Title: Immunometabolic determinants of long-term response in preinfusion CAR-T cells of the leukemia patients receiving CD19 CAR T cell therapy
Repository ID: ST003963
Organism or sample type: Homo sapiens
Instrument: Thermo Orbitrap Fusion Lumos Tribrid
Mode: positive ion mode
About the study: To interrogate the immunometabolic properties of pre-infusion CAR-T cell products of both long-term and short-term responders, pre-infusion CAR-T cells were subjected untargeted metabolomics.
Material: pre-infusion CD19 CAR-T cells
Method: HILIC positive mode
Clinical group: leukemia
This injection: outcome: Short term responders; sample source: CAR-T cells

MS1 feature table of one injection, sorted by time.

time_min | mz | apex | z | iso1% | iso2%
1.00 | 159.1166 | 2.3e5 | - | - | -
1.00 | 392.2283 | 2.1e5 | - | - | -
1.00 | 161.0961 | 2.1e5 | - | - | -
1.00 | 155.1067 | 2.1e5 | - | - | -
1.00 | 364.2332 | 1.8e5 | - | - | -
1.00 | 87.0440 | 1.7e5 | - | - | -
1.00 | 332.2071 | 1.6e5 | - | - | -
1.01 | 267.1803 | 4.8e5 | - | - | -
1.01 | 372.3473 | 4.8e5 | - | - | -
1.01 | 385.2739 | 4.5e5 | - | - | -
1.01 | 137.0959 | 4.5e5 | - | - | -
1.01 | 139.0752 | 3.8e5 | - | - | -
1.01 | 179.1067 | 3.2e5 | - | - | -
1.01 | 386.3266 | 3.0e5 | - | - | -
1.01 | 81.0698 | 2.9e5 | - | - | -
1.01 | 269.1382 | 2.6e5 | - | - | -
1.01 | 267.1591 | 2.5e5 | - | - | -
1.01 | 334.1861 | 2.5e5 | - | - | -
1.01 | 211.1329 | 2.2e5 | - | - | -
1.01 | 348.2016 | 1.8e5 | - | - | -
1.01 | 195.1016 | 1.6e5 | - | - | -
1.02 | 422.3479 | 8.4e5 | - | - | -
1.02 | 97.0647 | 7.8e5 | - | - | -
1.02 | 212.1645 | 7.1e5 | - | - | -
1.02 | 297.1335 | 6.5e5 | - | - | -
1.02 | 371.2793 | 5.9e5 | - | - | -
1.02 | 450.3790 | 5.1e5 | - | - | -
1.02 | 363.2894 | 4.9e5 | - | - | -
1.02 | 121.1011 | 4.8e5 | - | - | -
1.02 | 290.1598 | 4.8e5 | - | - | -
1.02 | 230.1751 | 4.8e5 | - | - | -
1.02 | 336.2020 | 4.7e5 | - | - | -
1.02 | 528.4104 | 4.5e5 | - | - | -
1.02 | 337.2739 | 4.4e5 | - | - | -
1.02 | 251.1853 | 4.1e5 | - | - | -
1.02 | 169.0858 | 4.0e5 | - | - | -
1.02 | 427.3030 | 3.8e5 | - | - | -
1.02 | 361.2739 | 3.2e5 | - | - | -
1.02 | 258.2063 | 3.2e5 | - | - | -
1.02 | 183.1016 | 3.0e5 | - | - | -
1.02 | 125.0596 | 2.9e5 | - | - | -
1.02 | 200.1645 | 2.9e5 | - | - | -
1.02 | 141.0910 | 2.9e5 | - | - | -
1.02 | 431.2066 | 2.9e5 | - | - | -
1.02 | 99.0440 | 2.9e5 | - | - | -
1.02 | 386.2767 | 2.7e5 | - | - | -
1.02 | 616.4630 | 2.4e5 | - | - | -
1.02 | 163.1328 | 2.2e5 | - | - | -
1.02 | 193.1223 | 2.2e5 | - | - | -
1.02 | 455.3338 | 2.0e5 | - | - | -
1.02 | 212.1281 | 1.8e5 | - | - | -
1.02 | 117.1021 | 1.4e5 | - | - | -
1.02 | 294.2064 | 1.4e5 | - | - | -
1.03 | 796.5837 | 9.1e5 | 1 | 42 | -
1.03 | 718.5741 | 9.0e5 | 1 | 44 | -
1.03 | 798.5993 | 8.0e5 | 1 | 39 | -
1.03 | 75.0437 | 7.1e5 | - | - | -
1.03 | 770.5668 | 6.8e5 | 1 | 46 | -
1.03 | 742.5749 | 6.2e5 | 1 | 42 | -
1.03 | 87.1757 | 6.0e5 | - | - | -
1.03 | 199.9991 | 5.4e5 | - | - | -
1.03 | 716.5582 | 4.7e5 | 1 | 43 | -
1.03 | 764.5218 | 4.7e5 | - | - | -
1.03 | 740.5225 | 4.2e5 | - | - | -
1.03 | 720.5527 | 4.1e5 | - | - | -
1.03 | 790.5714 | 3.6e5 | 1 | 65 | -
1.03 | 214.9873 | 3.6e5 | - | - | -
1.03 | 86.9517 | 3.5e5 | - | - | -
1.03 | 87.4013 | 3.4e5 | - | - | -
1.03 | 87.1774 | 3.0e5 | - | - | -
1.03 | 776.5557 | 2.9e5 | - | - | -
1.03 | 89.8424 | 2.8e5 | - | - | -
1.03 | 87.5112 | 2.7e5 | - | - | -
1.03 | 84.3966 | 2.6e5 | - | - | -
1.03 | 372.2593 | 2.6e5 | - | - | -
1.03 | 780.5905 | 2.3e5 | - | - | -
1.03 | 599.5032 | 2.3e5 | - | - | -
1.03 | 87.2872 | 2.2e5 | - | - | -
1.03 | 207.1378 | 2.2e5 | - | - | -
1.03 | 110.0600 | 2.1e5 | - | - | -
1.03 | 722.5100 | 1.8e5 | - | - | -
1.04 | 766.5366 | 8.9e5 | 1 | 36 | -
1.04 | 748.5270 | 8.4e5 | 1 | 65 | -
1.04 | 196.0038 | 6.7e5 | - | - | -
1.04 | 87.3996 | 6.2e5 | - | - | -
1.04 | 752.5565 | 6.2e5 | 1 | 33 | -
1.04 | 742.5378 | 5.9e5 | - | - | -
1.04 | 754.5377 | 5.5e5 | 1 | 65 | -
1.04 | 84.2851 | 5.5e5 | - | - | -
1.04 | 794.5673 | 5.1e5 | - | - | -
1.04 | 84.5107 | 5.0e5 | - | - | -
1.04 | 704.5222 | 4.4e5 | 1 | 48 | -
1.04 | 664.5272 | 4.1e5 | - | - | -
1.04 | 718.5378 | 4.0e5 | 1 | 53 | -
1.04 | 84.6205 | 3.5e5 | - | - | -
1.04 | 84.2867 | 3.3e5 | - | - | -
1.04 | 603.5348 | 3.3e5 | - | - | -
1.04 | 678.5061 | 2.8e5 | - | - | -
1.04 | 712.5273 | 2.2e5 | - | - | -
1.04 | 84.6221 | 2.1e5 | - | - | -
1.05 | 678.4699 | 8.0e5 | 1 | 47 | -
1.05 | 676.4542 | 6.7e5 | 1 | 43 | -
1.05 | 690.4700 | 5.9e5 | - | - | -
1.05 | 664.4546 | 4.3e5 | - | - | -
1.05 | 788.5420 | 3.2e5 | 1 | 78 | 109
1.06 | 368.3521 | 5.3e5 | - | - | -
1.06 | 674.4387 | 3.4e5 | - | - | -
1.07 | 242.2842 | 4.6e5 | - | - | -
1.07 | 189.1233 | 3.3e5 | - | - | -
1.08 | 184.2059 | 7.3e5 | - | - | -
1.08 | 239.1490 | 6.0e5 | - | - | -
1.08 | 146.1538 | 4.1e5 | - | - | -
1.08 | 290.2689 | 4.0e5 | - | - | -
1.08 | 620.3918 | 3.4e5 | - | - | -
1.08 | 432.2802 | 3.3e5 | - | - | -
1.08 | 388.2539 | 3.0e5 | - | - | -
1.09 | 622.4074 | 6.7e5 | - | - | -
1.09 | 608.3918 | 4.0e5 | - | - | -
1.09 | 165.1383 | 3.7e5 | - | - | -
1.09 | 203.2140 | 3.2e5 | - | - | -
1.09 | 100.1120 | 3.1e5 | - | - | -
1.09 | 344.2279 | 2.9e5 | - | - | -
1.09 | 262.1914 | 2.9e5 | - | - | -
1.09 | 224.1981 | 2.8e5 | - | - | -
1.09 | 392.2461 | 2.7e5 | - | - | -
1.09 | 157.0970 | 1.8e5 | - | - | -
1.10 | 488.3006 | 7.9e5 | - | - | -
1.10 | 131.0814 | 3.2e5 | - | - | -
1.10 | 217.1044 | 2.4e5 | - | - | -
1.11 | 124.0523 | 9.1e5 | - | - | -
1.11 | 200.2009 | 8.5e5 | - | - | -
1.11 | 202.0861 | 7.8e5 | - | - | -
1.11 | 689.5591 | 6.8e5 | 1 | 51 | -
1.11 | 182.1653 | 4.6e5 | - | - | -
1.11 | 143.1179 | 4.2e5 | - | - | -
1.11 | 397.9630 | 3.6e5 | - | - | -
1.11 | 236.1757 | 3.4e5 | - | - | -
1.11 | 300.2017 | 2.8e5 | - | - | -
1.11 | 283.1752 | 2.6e5 | - | - | -
1.11 | 103.0864 | 2.4e5 | - | - | -
1.11 | 173.1283 | 2.1e5 | - | - | -
1.12 | 139.9878 | 8.6e5 | - | - | -
1.12 | 443.2329 | 5.6e5 | - | - | -
1.12 | 372.2435 | 4.1e5 | - | - | -
1.12 | 187.1078 | 3.7e5 | - | - | -
1.12 | 330.3365 | 3.3e5 | - | - | -
1.12 | 78.1747 | 2.9e5 | - | - | -
1.12 | 123.0916 | 2.5e5 | - | - | -
1.13 | 400.3420 | 9.2e5 | - | - | -
1.13 | 580.3605 | 6.5e5 | - | - | -
1.13 | 666.4341 | 6.2e5 | - | - | -
1.13 | 218.2113 | 5.5e5 | - | - | -
1.13 | 96.0443 | 4.9e5 | - | - | -
1.13 | 177.1386 | 4.6e5 | - | - | -
1.13 | 152.0706 | 3.6e5 | - | - | -
1.14 | 194.9973 | 7.6e5 | - | - | -
1.14 | 530.2877 | 4.4e5 | - | - | -
1.14 | 230.2479 | 3.5e5 | - | - | -
1.14 | 508.3763 | 2.9e5 | - | - | -
1.14 | 182.0812 | 2.7e5 | - | - | -
1.14 | 141.0658 | 2.6e5 | - | - | -
1.14 | 193.0064 | 2.3e5 | - | - | -
1.14 | 137.0961 | 2.1e5 | - | - | -
1.15 | 178.9862 | 5.3e5 | - | - | -
1.15 | 611.1828 | 3.3e5 | - | - | -
1.15 | 196.1446 | 1.7e5 | - | - | -
1.16 | 74.0983 | 7.7e5 | - | - | -
1.16 | 346.1316 | 7.1e5 | - | - | -
1.16 | 181.0260 | 5.8e5 | - | - | -
1.16 | 184.0015 | 3.4e5 | - | - | -
1.16 | 358.2282 | 2.9e5 | - | - | -
1.16 | 243.1342 | 2.6e5 | - | - | -
1.16 | 180.9816 | 2.6e5 | - | - | -
1.16 | 277.1909 | 2.5e5 | - | - | -
1.16 | 290.1055 | 2.5e5 | - | - | -
1.16 | 141.1021 | 2.4e5 | - | - | -
1.16 | 110.0600 | 2.1e5 | - | - | -
1.16 | 128.0705 | 2.0e5 | - | - | -
1.16 | 154.0443 | 2.0e5 | - | - | -
1.17 | 209.0128 | 6.6e5 | - | - | -
1.17 | 102.0913 | 4.5e5 | - | - | -
1.17 | 167.9863 | 3.9e5 | - | - | -
1.17 | 141.9833 | 3.8e5 | - | - | -
1.17 | 211.9929 | 3.5e5 | - | - | -
1.17 | 201.0696 | 3.4e5 | - | - | -
1.17 | 129.0658 | 2.6e5 | - | - | -
1.17 | 266.1055 | 2.4e5 | - | - | -
1.17 | 125.0596 | 2.3e5 | - | - | -
1.17 | 444.2364 | 2.0e5 | - | - | -
1.17 | 258.2790 | 1.7e5 | - | - | -
1.18 | 466.3294 | 4.4e5 | - | - | -
1.18 | 254.0178 | 3.4e5 | - | - | -
1.18 | 663.4534 | 2.9e5 | - | - | -
1.18 | 435.1794 | 2.8e5 | - | - | -
1.18 | 172.1331 | 2.7e5 | - | - | -
1.18 | 200.0611 | 2.5e5 | - | - | -
1.18 | 282.2791 | 2.4e5 | - | - | -
1.18 | 170.1288 | 2.3e5 | - | - | -
1.18 | 386.1241 | 2.3e5 | - | - | -
1.18 | 180.1019 | 2.2e5 | - | - | -
1.19 | 156.1131 | 8.9e5 | - | - | -
1.19 | 274.2740 | 8.3e5 | - | - | -
1.19 | 364.1423 | 8.2e5 | 1 | 28 | -
1.19 | 536.1653 | 7.9e5 | 1 | 43 | 33
1.19 | 152.0473 | 6.1e5 | - | - | -
1.19 | 228.0196 | 6.0e5 | - | - | -
1.19 | 197.1283 | 3.3e5 | - | - | -
1.19 | 226.1076 | 3.1e5 | - | - | -
1.19 | 95.0855 | 2.9e5 | - | - | -
1.19 | 165.9828 | 2.6e5 | - | - | -
1.19 | 182.9982 | 2.3e5 | - | - | -
1.19 | 336.3263 | 2.2e5 | - | - | -
1.19 | 181.1223 | 2.0e5 | - | - | -
1.20 | 112.0505 | 5.6e5 | - | - | -
1.20 | 131.1177 | 5.2e5 | - | - | -
1.20 | 224.1758 | 3.2e5 | - | - | -
1.20 | 165.1385 | 2.8e5 | - | - | -
1.20 | 354.3365 | 1.7e5 | - | - | -
1.21 | 156.1383 | 2.7e5 | - | - | -
1.21 | 86.0964 | 2.1e5 | - | - | -
1.21 | 139.0752 | 1.9e5 | - | - | -
1.21 | 159.1572 | 1.7e5 | - | - | -
1.21 | 112.0757 | 1.5e5 | - | - | -
1.21 | 119.0855 | 1.5e5 | - | - | -
1.22 | 116.0705 | 3.5e5 | - | - | -
1.22 | 173.1284 | 2.5e5 | - | - | -
1.22 | 75.0934 | 2.3e5 | - | - | -
1.22 | 139.0501 | 1.9e5 | - | - | -
1.22 | 115.0946 | 1.7e5 | - | - | -
1.22 | 169.0971 | 1.4e5 | - | - | -
1.22 | 141.0910 | 1.3e5 | - | - | -
1.23 | 79.0211 | 8.6e5 | - | - | -
1.23 | 95.0603 | 7.6e5 | - | - | -
1.23 | 202.1083 | 6.4e5 | - | - | -
1.23 | 111.0916 | 6.0e5 | - | - | -
1.23 | 312.1555 | 3.7e5 | - | - | -
1.23 | 154.0975 | 3.0e5 | - | - | -
1.23 | 132.1018 | 2.5e5 | - | - | -
1.23 | 270.1452 | 2.0e5 | - | - | -
1.23 | 142.0975 | 2.0e5 | - | - | -
1.23 | 257.1274 | 1.9e5 | - | - | -
1.23 | 152.1070 | 1.9e5 | - | - | -
1.23 | 114.0661 | 1.8e5 | - | - | -
1.23 | 171.0763 | 1.8e5 | - | - | -
1.23 | 368.3159 | 1.6e5 | - | - | -
1.23 | 101.0790 | 1.6e5 | - | - | -
1.23 | 258.2064 | 1.5e5 | - | - | -
1.23 | 127.0742 | 1.5e5 | - | - | -
1.23 | 327.0083 | 1.3e5 | - | - | -
1.23 | 137.0457 | 1.3e5 | - | - | -
1.23 | 126.0549 | 1.2e5 | - | - | -
1.23 | 212.9916 | 1.1e5 | - | - | -
1.24 | 128.1069 | 2.1e5 | - | - | -
1.24 | 119.0815 | 2.0e5 | - | - | -
1.24 | 185.1286 | 1.5e5 | - | - | -
1.24 | 256.1756 | 1.3e5 | - | - | -
1.24 | 353.3245 | 1.3e5 | - | - | -
1.24 | 335.2946 | 1.2e5 | - | - | -
1.24 | 159.0764 | 1.1e5 | - | - | -
1.24 | 341.1822 | 1.1e5 | - | - | -
1.25 | 108.0807 | 2.8e5 | - | - | -
1.25 | 121.0842 | 1.5e5 | - | - | -
1.25 | 74.1001 | 1.3e5 | - | - | -
1.25 | 142.0863 | 1.2e5 | - | - | -
1.25 | 140.1263 | 1.0e5 | - | - | -
1.25 | 223.9264 | 9.0e4 | - | - | -
1.26 | 117.0658 | 2.4e5 | - | - | -
1.26 | 156.0768 | 1.6e5 | - | - | -
1.26 | 139.1117 | 1.3e5 | - | - | -
1.26 | 149.0961 | 1.2e5 | - | - | -
1.26 | 196.0969 | 1.0e5 | - | - | -
1.26 | 432.2380 | 1.0e5 | - | - | -
1.26 | 330.2642 | 9.4e4 | - | - | -
1.26 | 348.2016 | 9.0e4 | - | - | -
1.26 | 304.1213 | 8.3e4 | - | - | -
1.27 | 126.1025 | 5.0e5 | - | - | -
1.27 | 123.1168 | 1.9e5 | - | - | -
1.27 | 151.1118 | 1.3e5 | - | - | -
1.27 | 129.0771 | 9.2e4 | - | - | -
1.28 | 250.9879 | 2.1e5 | - | - | -
1.28 | 152.0819 | 1.7e5 | - | - | -
1.28 | 325.2010 | 9.5e4 | - | - | -
1.29 | 304.1756 | 1.2e5 | - | - | -
1.29 | 220.1696 | 1.2e5 | - | - | -
1.29 | 120.0557 | 1.0e5 | - | - | -
1.30 | 80.0494 | 6.6e5 | - | - | -
1.30 | 336.2018 | 1.7e5 | - | - | -
1.30 | 179.1067 | 1.7e5 | - | - | -
1.30 | 250.1439 | 1.6e5 | - | - | -
1.30 | 274.1650 | 1.5e5 | - | - | -
1.30 | 289.2568 | 1.3e5 | - | - | -
1.30 | 223.1187 | 1.1e5 | - | - | -
1.30 | 362.2176 | 8.8e4 | - | - | -
1.30 | 167.1178 | 8.7e4 | - | - | -
1.31 | 122.0713 | 8.0e5 | - | - | -
1.31 | 151.0977 | 5.6e5 | - | - | -
1.31 | 165.1134 | 3.5e5 | - | - | -
1.31 | 192.1244 | 2.7e5 | - | - | -
1.31 | 128.0818 | 2.5e5 | - | - | -
1.31 | 178.1088 | 2.5e5 | - | - | -
1.31 | 140.1181 | 1.1e5 | - | - | -
1.31 | 79.0416 | 1.0e5 | - | - | -
1.31 | 88.0505 | 9.0e4 | - | - | -
1.31 | 245.1510 | 8.9e4 | - | - | -
1.31 | 152.1183 | 8.7e4 | - | - | -
1.33 | 122.1006 | 1.2e5 | - | - | -
1.34 | 276.1958 | 2.1e5 | - | - | -
1.34 | 84.0556 | 1.2e5 | - | - | -
1.35 | 164.1069 | 1.1e5 | - | - | -
1.36 | 222.1489 | 3.5e5 | - | - | -
1.36 | 147.0554 | 9.6e4 | - | - | -
1.37 | 412.3420 | 8.7e4 | - | - | -
1.37 | 151.9753 | 8.2e4 | - | - | -
1.37 | 112.0869 | 7.2e5 | - | - | -
1.37 | 136.0869 | 5.4e5 | - | - | -
1.37 | 134.0712 | 1.6e5 | - | - | -
1.37 | 82.0651 | 1.4e5 | - | - | -
1.37 | 155.9742 | 1.2e5 | - | - | -
1.37 | 182.0925 | 1.2e5 | - | - | -
1.37 | 162.1025 | 1.1e5 | - | - | -
1.37 | 102.0549 | 9.9e4 | - | - | -
1.38 | 115.0865 | 7.7e5 | - | - | -
1.38 | 372.2432 | 9.2e4 | - | - | -
1.38 | 300.1808 | 8.3e4 | - | - | -
1.39 | 150.0914 | 2.2e5 | - | - | -
1.39 | 380.2643 | 1.3e5 | - | - | -
1.39 | 172.0968 | 1.2e5 | - | - | -
1.39 | 242.2115 | 9.0e4 | - | - | -
1.40 | 251.1642 | 9.6e4 | - | - | -
1.40 | 278.1751 | 8.2e4 | - | - | -
1.41 | 169.1699 | 1.0e5 | - | - | -
1.41 | 182.1177 | 8.5e4 | - | - | -
1.42 | 267.1591 | 1.4e5 | - | - | -
1.42 | 289.0071 | 1.2e5 | - | - | -
1.42 | 201.9758 | 1.1e5 | - | - | -
1.42 | 111.0440 | 8.9e4 | - | - | -
1.42 | 88.0506 | 8.5e4 | - | - | -
1.42 | 362.2175 | 8.4e4 | - | - | -
1.43 | 269.1385 | 1.0e5 | - | - | -
1.43 | 168.1383 | 1.0e5 | - | - | -
1.44 | 71.0603 | 1.2e5 | - | - | -
1.44 | 139.0977 | 1.2e5 | - | - | -
1.44 | 188.1282 | 1.2e5 | - | - | -
1.45 | 95.0603 | 7.8e5 | - | - | -
1.45 | 112.0869 | 5.4e5 | - | - | -
1.45 | 126.1025 | 4.5e5 | - | - | -
1.45 | 138.1025 | 3.8e5 | - | - | -
1.45 | 115.0501 | 3.5e5 | - | - | -
1.45 | 138.0661 | 3.4e5 | - | - | -
1.45 | 179.0928 | 2.5e5 | - | - | -
1.45 | 101.0345 | 2.5e5 | - | - | -
1.45 | 96.0681 | 2.1e5 | - | - | -
1.45 | 120.0557 | 1.5e5 | - | - | -
1.45 | 181.1085 | 1.5e5 | - | - | -
1.45 | 150.1025 | 1.5e5 | - | - | -
1.45 | 84.0443 | 1.2e5 | - | - | -
1.45 | 183.0878 | 1.2e5 | - | - | -
1.45 | 269.1748 | 9.6e4 | - | - | -
1.45 | 171.1015 | 8.7e4 | - | - | -
1.45 | 156.0767 | 8.3e4 | - | - | -
1.45 | 332.2071 | 8.3e4 | - | - | -
1.45 | 358.2434 | 8.2e4 | - | - | -
1.46 | 122.0713 | 7.7e5 | - | - | -
1.46 | 136.0869 | 4.7e5 | - | - | -
1.46 | 99.0916 | 4.3e5 | - | - | -
1.46 | 176.0931 | 4.2e5 | - | - | -
1.46 | 151.0976 | 4.2e5 | - | - | -
1.46 | 149.0822 | 3.8e5 | - | - | -
1.46 | 137.0821 | 3.3e5 | - | - | -
1.46 | 190.1087 | 3.3e5 | - | - | -
1.46 | 86.0838 | 3.2e5 | - | - | -
1.46 | 165.1134 | 2.7e5 | - | - | -
1.46 | 76.0392 | 2.7e5 | - | - | -
1.46 | 161.0821 | 2.7e5 | - | - | -
1.46 | 126.0661 | 2.3e5 | - | - | -
1.46 | 96.0555 | 2.2e5 | - | - | -
1.46 | 119.0815 | 2.0e5 | - | - | -
1.46 | 158.0924 | 1.9e5 | - | - | -
1.46 | 166.0975 | 1.8e5 | - | - | -
1.46 | 165.0770 | 1.7e5 | - | - | -
1.46 | 167.0927 | 1.6e5 | - | - | -
1.46 | 72.0444 | 1.5e5 | - | - | -
1.46 | 200.0928 | 1.4e5 | - | - | -
1.46 | 84.0556 | 1.3e5 | - | - | -
1.46 | 193.1223 | 1.2e5 | - | - | -
1.46 | 100.0505 | 1.2e5 | - | - | -
1.46 | 206.1036 | 1.1e5 | - | - | -
1.46 | 168.1130 | 9.7e4 | - | - | -
1.46 | 241.1192 | 9.7e4 | - | - | -
1.47 | 93.0214 | 5.3e5 | - | - | -
1.47 | 217.1196 | 2.9e5 | - | - | -
1.47 | 148.0870 | 1.5e5 | - | - | -
1.47 | 123.0499 | 1.5e5 | - | - | -
1.47 | 121.0636 | 1.4e5 | - | - | -
1.47 | 229.1196 | 1.4e5 | - | - | -
1.47 | 142.0611 | 1.3e5 | - | - | -
1.47 | 206.1395 | 1.2e5 | - | - | -
1.47 | 215.1038 | 1.2e5 | - | - | -
1.47 | 230.1395 | 1.1e5 | - | - | -
1.47 | 207.1590 | 8.7e4 | - | - | -
